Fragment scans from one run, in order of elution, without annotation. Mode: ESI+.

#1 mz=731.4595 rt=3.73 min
ProductMz	abundance
731.4623	100
725.4330	10
724.4755	12
723.9440	15
723.4496	44
722.9523	28
353.2273	14
345.0949	10
320.1878	11
307.1304	10
271.1602	14
265.1473	10
232.1249	9
221.1340	12
221.1213	12
177.1110	27
133.0831	26
124.0759	14
102.0665	17
97.0624	11
89.0581	37
87.0423	18

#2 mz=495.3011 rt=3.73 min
ProductMz	abundance
416.3580	9
415.3374	27
414.3377	100
399.3427	5
398.3392	10
397.3293	21
396.3272	66
265.1623	7
254.1364	8
232.1279	9
221.1406	13
210.1176	11
188.1027	13
177.1106	27
166.0873	17
155.1004	12
146.0896	7
144.0770	12
133.0844	39
131.0689	6
102.0666	5
89.0588	33

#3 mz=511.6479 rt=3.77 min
ProductMz	abundance
397.2430	7
265.1626	11
243.1517	16
236.1316	7
235.7917	8
232.1292	13
221.1367	30
215.1278	10
210.1181	7
199.1242	26
188.1034	26
177.1098	38
168.1053	10
166.0849	11
155.0989	14
146.0960	12
144.0746	15
134.0879	10
133.0844	73
124.0795	17
89.0579	100
80.0540	15

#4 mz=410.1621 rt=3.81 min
ProductMz	abundance
392.9614	9
392.1232	9
391.2753	7
389.0355	8
346.1443	10
326.2538	9
306.1491	8
248.1389	18
247.1316	46
191.0630	10
171.0098	7
165.0755	12
164.0354	100
150.0615	10
149.0559	76
147.0284	11
146.0227	26
135.0419	14
122.0258	39
102.0671	7
89.0586	11
76.0193	16

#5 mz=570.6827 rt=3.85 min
ProductMz	abundance
568.6761	11
563.0061	11
309.1872	11
276.1542	12
254.1367	12
243.1557	21
232.1284	20
221.1349	28
199.1227	35
188.1030	34
178.1140	10
177.1107	86
166.0910	19
155.0992	24
144.0741	27
134.0875	19
133.0846	100
132.0731	13
111.0728	12
102.0680	22
89.0582	93
80.0535	13

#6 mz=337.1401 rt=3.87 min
ProductMz	abundance
337.1419	100
320.1453	5
319.2718	5
306.1447	6
298.1520	6
291.1112	5
286.8279	5
281.1963	5
272.1607	5
259.1514	5
257.2401	6
239.0587	5
231.1302	5
175.1440	5
171.1386	5
164.9311	6
151.0724	11
141.0939	6
117.0351	6
109.0983	6
107.0829	5
81.0669	5

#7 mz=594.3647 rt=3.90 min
ProductMz	abundance
527.2953	7
415.2162	8
265.1586	8
253.0850	8
243.1513	17
232.1248	15
221.1370	37
210.1146	8
199.1254	26
188.0989	12
177.1126	46
175.0930	8
155.0983	18
144.0764	15
133.0848	78
131.0676	7
124.9943	7
124.0791	26
117.0924	13
89.0587	100
87.0419	13
80.0547	12

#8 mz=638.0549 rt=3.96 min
ProductMz	abundance
623.7352	10
613.3364	14
604.3691	10
576.9520	11
364.9101	11
354.2392	12
351.2063	12
278.1758	16
271.1697	11
257.1303	10
222.1375	10
221.1446	14
204.0778	9
179.0909	10
178.0988	9
177.1113	100
175.1171	12
175.0932	11
166.0742	10
161.0276	11
133.0863	31
89.0590	28

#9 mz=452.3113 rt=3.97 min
ProductMz	abundance
452.3135	100
450.2909	6
442.5261	7
433.3305	7
432.3130	6
416.2851	6
410.2631	6
407.3166	7
406.3078	16
381.3135	7
327.0505	6
316.2070	7
297.0375	7
273.2221	5
222.1596	6
167.0830	7
156.0742	7
155.0597	5
139.0481	6
118.0884	7
110.0720	12
84.0782	6

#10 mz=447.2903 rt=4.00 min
ProductMz	abundance
447.2925	100
445.3601	2
445.2531	3
430.3355	4
429.3197	5
428.3141	19
366.2743	2
347.1887	2
330.1942	2
287.0802	2
273.1979	2
271.1431	2
251.1806	2
224.1120	2
165.1103	2
155.0904	2
143.0113	2
128.0680	2
122.1042	2
109.0986	2
104.0355	2
89.0594	2

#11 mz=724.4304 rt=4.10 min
ProductMz	abundance
724.4257	100
722.4012	15
721.4042	7
612.1944	7
582.3367	7
471.2776	11
429.2580	7
411.1570	7
392.2399	10
307.1349	11
285.1842	7
275.1733	12
233.1590	9
224.1456	9
207.0509	7
183.1165	9
134.0836	9
126.0911	10
119.0823	7
94.1251	8
89.0587	13
83.0481	7

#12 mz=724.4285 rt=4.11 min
ProductMz	abundance
724.4290	100
722.3955	10
707.7358	7
706.4017	6
551.9631	7
481.3115	6
464.7801	6
365.2130	7
355.1471	7
348.2535	8
345.1646	7
343.1690	9
325.1534	8
293.1883	14
258.1537	10
167.0751	7
153.0966	6
152.1120	7
151.0943	6
150.0912	13
130.9714	6
95.0873	6

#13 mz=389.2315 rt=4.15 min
ProductMz	abundance
389.2328	100
381.7003	8
377.0013	9
359.2076	9
355.8823	8
343.1896	8
336.8395	8
331.1754	10
327.1320	9
309.2151	8
307.1219	7
306.1370	8
271.9906	9
271.2039	8
261.1862	8
253.1251	7
213.1705	8
213.1475	9
165.0940	14
137.0925	7
97.1002	7
87.0528	9

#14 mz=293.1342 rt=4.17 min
ProductMz	abundance
293.1357	100
291.2057	11
274.0512	8
258.0952	9
252.1797	10
239.0181	9
233.1135	14
223.0682	10
217.0280	8
213.1278	7
205.1207	7
196.0720	11
170.9744	8
166.9798	7
165.0666	9
155.0535	8
148.0586	8
146.0382	9
145.0475	8
133.0995	9
120.0855	10
95.0881	17

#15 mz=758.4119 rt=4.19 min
ProductMz	abundance
758.4084	100
755.3121	5
740.3949	6
714.4177	8
643.7201	5
595.3480	6
470.2627	7
405.2163	5
395.2352	8
358.1777	5
346.1787	8
345.1751	7
303.1717	5
293.1823	7
280.1285	8
275.1700	9
258.1561	7
239.0782	5
210.1210	4
166.0904	7
129.1071	5
105.0403	5

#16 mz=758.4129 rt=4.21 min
ProductMz	abundance
758.4115	100
753.6541	7
727.9573	7
661.2562	8
634.3287	7
616.3892	7
595.3633	9
547.6047	9
543.2667	7
491.2342	10
487.2956	7
470.2652	10
424.2609	7
412.1909	7
396.2325	8
345.1801	11
293.1905	10
275.1770	19
270.1521	9
150.0898	15
133.0650	7
124.0833	8

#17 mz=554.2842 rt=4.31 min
ProductMz	abundance
554.2874	100
550.6874	12
418.2271	11
375.2198	10
374.2126	23
373.2098	75
345.1417	14
232.1231	14
221.0928	24
211.1421	22
210.1481	43
210.0975	10
183.1532	20
182.1547	84
182.0774	32
177.1642	11
177.1026	21
164.0720	30
133.0838	11
121.0991	10
107.0864	16
98.0651	12

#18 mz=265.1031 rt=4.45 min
ProductMz	abundance
265.1052	100
254.1463	6
253.2293	8
232.1199	6
223.0627	4
205.0448	8
204.1286	5
185.0624	4
157.0134	4
147.0775	4
130.0708	4
124.0859	4
123.1182	5
109.0673	4
84.0434	6

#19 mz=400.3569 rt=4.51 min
ProductMz	abundance
400.3569	100
398.3411	21

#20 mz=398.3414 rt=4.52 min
ProductMz	abundance
398.3413	100
396.3265	12

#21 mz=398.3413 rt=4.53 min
ProductMz	abundance
398.3412	100
396.3233	6

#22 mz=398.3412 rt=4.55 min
ProductMz	abundance
398.3411	100
396.3265	3

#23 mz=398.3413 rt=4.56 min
ProductMz	abundance
398.3413	100
396.3250	2

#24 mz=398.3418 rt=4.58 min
ProductMz	abundance
398.3409	100
396.3236	3

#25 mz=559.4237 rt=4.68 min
ProductMz	abundance
559.4227	34
557.3506	15
557.3093	15
556.3510	11
547.6183	9
542.3950	25
541.3969	100
480.7880	10
431.2059	9
350.2757	12
349.1823	7
338.1769	13
291.2167	10
254.2048	8
234.1765	7
233.1774	22
233.1376	10
190.9644	8
175.1319	52
157.0974	7
131.0658	9
117.0895	68

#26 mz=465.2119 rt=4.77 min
ProductMz	abundance
465.2141	100
463.2595	6
462.2517	6
416.1912	7
407.1978	8
405.1970	15
385.2246	8
381.2636	9
345.1825	7
296.1207	7
291.1114	7
285.1371	8
185.1247	7
161.1228	7
147.1142	9
146.1066	7
131.0864	12
126.0774	7
120.0785	7
119.0833	10
92.0499	6
91.0515	7

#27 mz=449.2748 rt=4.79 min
ProductMz	abundance
449.2751	74
447.3112	6
442.1402	4
432.2838	4
431.2643	22
414.3006	11
400.2935	3
337.2523	3
297.2455	16
280.2296	5
279.2324	21
209.1566	4
203.1221	3
175.1490	3
173.0850	3
154.0403	7
154.0264	7
153.0393	100
149.0965	4
147.1155	4
123.0776	4
109.1048	3

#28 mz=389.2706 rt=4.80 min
ProductMz	abundance
389.2688	100
373.2786	10
371.2709	12
355.2623	10
353.2401	13
328.1253	9
320.2303	9
311.1778	9
298.1294	10
293.1465	9
253.1892	12
253.1509	15
223.1507	12
205.1243	13
196.1467	9
161.1345	17
160.0368	10
149.9825	18
147.1143	25
105.0679	15
97.0630	16
93.0481	9

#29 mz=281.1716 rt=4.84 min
ProductMz	abundance
281.1725	100
263.2288	5
263.1512	17
251.2200	8
239.8131	7
223.1653	7
219.1790	5
217.0354	7
204.0100	8
195.1322	8
193.1562	8
188.0680	8
167.1485	7
165.1236	8
161.1353	8
159.1179	7
149.1293	8
113.0947	7
97.0989	7
85.0989	10

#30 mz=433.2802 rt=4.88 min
ProductMz	abundance
433.2791	100
430.1435	6
417.3311	6
416.2717	10
415.2722	46
412.1333	5
410.2498	4
371.0978	5
297.1287	11
284.1859	4
280.1260	4
279.2276	4
262.0739	5
157.0270	5
148.1186	5
139.1094	11
138.0470	13
137.0451	96
133.0638	19
129.0513	5
121.1025	8
111.0829	4

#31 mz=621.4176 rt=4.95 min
ProductMz	abundance
621.4185	100
558.0155	15
540.0051	55
477.9886	16
475.9935	19
455.9858	10
413.9760	13
393.9688	25
351.9583	12
331.9499	14
309.9501	11
290.9251	9
289.9438	10
274.9325	13
269.9358	11
267.9379	11
247.9303	13
246.9211	13
245.9367	21
243.9378	11
212.9129	9
204.9731	10

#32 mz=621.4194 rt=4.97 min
ProductMz	abundance
621.4182	100
558.0169	16
540.0053	48
477.9902	17
475.9929	15
455.9844	13
415.9710	9
413.9751	18
393.9705	20
351.9611	8
331.9537	25
309.9514	10
289.9415	17
285.9495	8
274.9297	9
269.9358	14
267.9415	14
247.9312	13
246.9197	8
245.9371	23
228.9095	7
227.9251	8

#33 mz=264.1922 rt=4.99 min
ProductMz	abundance
264.1908	100
247.1328	7
241.0426	7
235.1678	9
219.1721	6
217.1443	7
201.0911	6
177.0491	6
159.0180	10
152.0736	11
152.0467	6
149.0096	9
131.9767	6
116.9849	6
113.9575	8
101.0932	6

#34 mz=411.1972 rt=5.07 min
ProductMz	abundance
411.2002	100
409.3383	6
409.2970	6
409.2188	9
392.2935	5
391.2563	9
374.2681	5
373.3093	5
356.2629	10
355.2638	7
351.1856	12
349.1979	12
309.2589	6
279.2266	7
269.1909	4
229.1778	6
209.1611	4
162.0782	6
145.1021	4
139.1037	5
133.0838	5
115.0919	6

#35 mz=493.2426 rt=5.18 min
ProductMz	abundance
493.2425	100
490.3047	10
444.1460	13
435.2357	12
433.2195	13
427.1391	10
426.1405	28
421.1341	22
415.2334	12
365.0887	11
360.6573	12
355.2914	12
301.1828	13
295.1899	10
253.2552	10
235.1733	10
189.1662	12
159.1170	17
147.1200	15
147.0830	10
139.1288	10
121.0656	12

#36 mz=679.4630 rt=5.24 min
ProductMz	abundance
679.4617	100
677.3990	2
676.5092	2
655.3632	1
636.6838	1
404.1960	1
387.1455	1
371.7284	2
371.1644	1
369.1775	1
357.1421	2
349.1813	2
335.2084	1
272.1974	1
244.0991	1
173.0982	1
143.0825	1
135.1201	1
121.8797	1
109.0680	2
89.0538	1
83.0468	1

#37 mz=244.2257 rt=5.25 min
ProductMz	abundance
244.2222	87
227.2035	5
226.2019	7
221.9604	8
203.2235	12
202.2167	100
185.1738	8
164.1528	6
125.0947	9
123.1147	8
123.0982	5
87.0422	9
85.0976	4
85.0642	5
84.0859	5
81.0597	7

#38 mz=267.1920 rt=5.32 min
ProductMz	abundance
267.1918	100
261.0770	6
251.1537	4
246.0657	4
243.1918	4
243.0711	7
227.2065	7
207.2101	5
203.0264	4
191.1831	9
190.1033	5
189.1657	7
167.0903	6
149.1321	10
130.0614	4
121.1001	7
85.0266	6

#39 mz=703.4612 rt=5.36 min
ProductMz	abundance
405.2242	5
402.2359	4
374.2811	17
373.2731	100
358.2847	6
357.2737	36
356.2652	32
355.2610	85
338.2560	18
337.2503	39
313.2157	6
275.1992	6
255.1667	4
227.1777	5
227.1498	6
225.1586	4
214.1683	5
173.1331	6
161.1295	8
147.1138	5
125.0941	4
121.1003	6

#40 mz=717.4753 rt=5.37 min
ProductMz	abundance
714.3337	5
581.2969	5
428.2199	5
374.2727	21
373.2724	87
373.2148	5
371.1668	8
358.2836	5
357.2771	30
356.2692	18
355.2640	100
338.2492	5
337.2528	31
261.1862	7
247.1703	6
221.1552	4
213.1641	12
175.1446	4
159.1175	8
151.1102	5
145.0972	4
121.1003	4

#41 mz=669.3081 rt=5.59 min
ProductMz	abundance
669.3104	100
667.3306	91
610.2856	9
609.2952	14
608.3120	8
607.3045	26
549.2580	12
547.2862	6
489.2491	11
398.2603	5
396.3026	5
369.2006	7
359.2250	11
345.2019	7
327.1919	7
258.2418	5
225.1570	6
183.1188	5
177.1095	6
147.1149	5
133.0983	5
89.0568	6

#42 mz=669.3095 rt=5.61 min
ProductMz	abundance
669.3109	100
667.3310	75
667.2377	8
610.2857	10
609.2936	21
608.3127	17
607.3071	28
549.3005	12
549.2660	15
547.2911	11
489.2883	8
487.2655	7
429.2250	9
359.2287	13
345.2120	8
327.1989	7
287.1999	8
287.1487	7
161.1325	7
157.1014	9
133.0847	7
107.0894	7

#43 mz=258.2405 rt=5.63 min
ProductMz	abundance
258.2424	100
245.1128	8
240.2284	8
230.8828	7
230.2495	6
227.2010	10
199.1327	6
183.1774	7
137.1299	6
116.1099	6
109.0971	7
99.1103	5
76.0734	53

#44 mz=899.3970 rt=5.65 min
ProductMz	abundance
899.3940	100
897.4126	46
896.3964	9
895.4138	12
892.0108	11
850.5272	9
841.4020	14
839.3823	20
780.3525	17
779.3673	10
736.9703	11
720.4694	9
657.3105	12
480.2415	9
338.2118	9
335.2310	13
277.1960	14
235.1424	9
229.1216	9
221.1392	16
211.1448	11
156.0876	10

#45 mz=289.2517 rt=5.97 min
ProductMz	abundance
289.2525	100
272.2411	9
271.2411	55
231.2097	21
215.1780	10
201.1618	8
189.1623	14
177.1639	7
175.1474	14
163.1465	17
159.1160	7
149.1311	28
147.1180	7
139.1105	12
135.1149	12
123.1159	11
121.0996	25
119.0845	9
109.0999	17
107.0847	14
95.0850	14
81.0692	15

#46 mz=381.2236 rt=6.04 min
ProductMz	abundance
381.2249	100
360.2212	5
359.2295	2
334.3348	3
322.1963	4
321.2061	27
317.1580	3
316.2448	4
295.2026	2
275.1941	3
273.2579	4
261.1823	9
207.1196	2
199.0448	2
185.0259	6
179.1060	2
159.1190	3
154.0782	3
147.1101	2
127.0267	2
121.0692	3
97.0982	2

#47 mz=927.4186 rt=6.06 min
ProductMz	abundance
927.4198	100
925.5462	14
925.4467	26
924.4717	5
924.0782	7
923.5770	7
923.0787	6
868.4054	11
867.3876	25
865.4101	7
807.3727	17
747.3575	4
687.3323	4
485.2865	5
425.2631	5
387.2333	6
365.2494	11
305.2302	5
221.1328	4
197.1296	6
169.1020	5
89.0603	6

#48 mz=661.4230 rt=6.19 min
ProductMz	abundance
659.4216	91
658.9199	100
650.9081	19
650.4095	21
451.2290	9
407.2042	10
291.2309	27
247.2056	25
243.1510	18
221.1375	29
199.1233	10
177.1107	47
175.0948	8
165.0907	15
144.0770	8
133.0848	57
131.0688	8
127.1445	8
124.0793	9
121.0633	23
89.0585	50
85.0995	12

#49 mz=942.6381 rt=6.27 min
ProductMz	abundance
942.6401	100
940.5972	4
940.4465	7
939.5317	5
939.4592	4
939.4135	4
938.5943	5
885.4439	5
875.5188	4
861.4819	8
419.2279	4
291.2315	17
248.2096	9
247.2034	20
177.1109	14
175.0935	6
165.0900	4
147.0788	5
133.0847	32
89.0584	24
87.0421	8
85.0988	6

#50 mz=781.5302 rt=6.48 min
ProductMz	abundance
781.5300	100
779.5892	1
779.4171	1
778.5770	4
778.4568	1
777.5764	6
777.3743	1
723.3611	1
455.3248	1
177.1144	1
133.0847	2
89.0598	2

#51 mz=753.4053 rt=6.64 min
ProductMz	abundance
753.4017	100
751.5181	15
751.4287	29
750.4692	4
750.4123	4
749.4086	4
694.3852	7
693.3774	17
692.4012	3
691.3984	3
634.3638	5
633.3627	7
631.3826	3
574.3422	4
573.3358	5
514.3215	4
513.3207	5
454.2948	3
453.2972	4
393.2759	3
321.2334	3
133.0824	3

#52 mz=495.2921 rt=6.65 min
ProductMz	abundance
495.2955	100
493.3132	16
492.2897	2
437.2670	3
436.2722	8
435.2712	31
433.2957	4
433.2367	3
376.2544	3
375.2493	16
373.2674	5
344.3379	2
344.1408	3
326.2911	3
319.2482	2
315.2270	3
252.0438	2
178.1176	4
177.1598	3
163.1498	3
137.1300	2
81.0680	3

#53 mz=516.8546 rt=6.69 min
ProductMz	abundance
516.8505	36
508.3416	58
506.3726	38
505.8592	27
443.2935	20
417.7438	26
417.2303	28
289.1621	26
276.1556	21
265.1603	22
254.1479	39
232.1282	31
221.1398	64
210.1143	46
199.1271	23
177.1098	47
166.0893	20
155.0982	20
133.0849	100
117.0898	26
89.0576	78
85.0987	36

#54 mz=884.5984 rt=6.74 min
ProductMz	abundance
884.6000	100
883.0457	2
882.8888	2
882.6222	4
882.4985	2
882.4633	2
881.6572	3
881.5542	2
881.4957	4
880.6610	5
880.5828	3
880.5099	3
842.0538	1
605.3804	1
587.3626	1
419.7345	1
247.2081	1
223.1437	1
177.1101	3
175.0968	2
133.0870	2
104.0196	1

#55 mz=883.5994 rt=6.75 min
ProductMz	abundance
883.5991	100
881.6541	1
881.6124	1
881.5767	1
881.5344	1
881.4808	2
880.6429	4
879.6484	5
862.6315	1
821.4569	1
766.9250	1
701.3940	1
291.2332	1
266.1540	1
199.1508	1
184.2094	1
177.1134	2
134.0848	1
133.0840	2
127.1498	1
89.0595	3
87.0423	1

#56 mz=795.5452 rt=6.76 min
ProductMz	abundance
795.5446	100
793.5920	1
793.5267	1
793.4228	1
792.5940	3
791.5963	7
791.4932	1
133.0840	1
89.0579	1
87.0428	1

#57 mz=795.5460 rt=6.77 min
ProductMz	abundance
795.5458	100
793.6033	1
793.4985	1
793.4260	1
792.5952	3
791.5912	6
774.5573	1
133.0842	2
89.0585	2
85.1015	1

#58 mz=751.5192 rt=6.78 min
ProductMz	abundance
751.5195	100
749.5850	1
749.5170	1
748.5724	2
747.5693	2
694.3836	1
693.3810	4
691.3948	1
633.3634	2
573.3412	1
513.3170	1
453.3012	1
371.2964	1
311.2765	1
247.2031	1
175.1473	1
159.1199	1
133.0848	1
89.0584	1

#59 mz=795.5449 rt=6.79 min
ProductMz	abundance
795.5458	100
793.5905	1
793.4942	1
793.4361	1
792.5912	3
791.5937	6
177.1082	1
133.0841	2
89.0572	2

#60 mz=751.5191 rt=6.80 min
ProductMz	abundance
751.5189	100
749.5771	1
749.5226	1
749.4267	1
748.5675	2
747.5706	2
694.3765	1
693.3859	2
633.3593	1
573.3444	1
177.1123	1
133.0846	1
89.0586	1
85.0993	1

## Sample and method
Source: Homo sapiens
Acquired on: maXis
Study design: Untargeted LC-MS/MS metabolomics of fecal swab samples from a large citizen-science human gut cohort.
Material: feces
Clinical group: unhealthy (not otherwise specified)
Extract: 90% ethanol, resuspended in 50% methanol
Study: AmericanGut3K dataset
Keywords: Fecal
